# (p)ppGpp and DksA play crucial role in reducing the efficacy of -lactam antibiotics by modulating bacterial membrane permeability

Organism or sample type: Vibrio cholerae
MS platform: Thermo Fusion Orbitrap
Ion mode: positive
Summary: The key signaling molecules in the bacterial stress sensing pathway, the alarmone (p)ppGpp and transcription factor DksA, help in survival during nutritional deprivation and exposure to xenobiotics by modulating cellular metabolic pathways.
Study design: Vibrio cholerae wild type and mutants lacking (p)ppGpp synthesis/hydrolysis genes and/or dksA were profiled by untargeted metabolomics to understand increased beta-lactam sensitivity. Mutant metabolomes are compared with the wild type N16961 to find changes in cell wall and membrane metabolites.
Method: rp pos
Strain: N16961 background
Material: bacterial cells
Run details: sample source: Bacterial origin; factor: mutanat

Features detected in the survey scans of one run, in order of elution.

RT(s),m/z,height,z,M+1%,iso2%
453,72.0445,8.7e3,-,-,-
453,132.0656,8.0e3,-,-,-
453,277.9221,7.8e3,-,-,-
453,667.7224,7.2e3,-,-,-
453,199.0965,5.1e3,-,-,-
453,194.1469,4.5e3,-,-,-
453,320.2879,4.2e3,-,-,-
455,141.0139,1.5e4,-,-,-
455,191.0679,6.7e3,-,-,-
455,209.0786,5.7e3,-,-,-
455,282.2793,5.4e3,-,-,-
455,144.9482,5.2e3,-,-,-
455,145.0496,3.8e3,-,-,-
455,111.0554,3.3e3,-,-,-
456,586.6503,2.1e4,3,126,-
456,342.2388,2.0e4,1,22,-
456,111.0442,5.0e3,-,-,-
456,280.0967,4.4e3,-,-,-
456,76.0395,3.7e3,-,-,-
458,712.3512,2.7e4,-,-,-
458,183.1016,1.3e4,-,-,-
458,187.0965,6.1e3,-,-,-
458,129.0545,5.8e3,-,-,-
458,162.9737,5.0e3,-,-,-
458,345.1951,5.0e3,-,-,-
458,145.0860,4.5e3,-,-,-
458,329.8637,3.9e3,-,-,-
458,400.2179,3.7e3,-,-,-
460,155.0295,2.8e4,-,-,-
460,153.0910,1.2e4,-,-,-
460,250.9031,7.9e3,-,-,-
460,211.0945,4.1e3,-,-,-
460,181.0496,4.1e3,-,-,-
462,122.0894,6.1e3,-,-,-
462,172.9787,5.3e3,-,-,-
462,181.0020,4.3e3,-,-,-
462,225.1460,3.8e3,-,-,-
462,292.2201,3.4e3,-,-,-
463,374.2286,9.9e3,-,-,-
463,161.9814,5.8e3,-,-,-
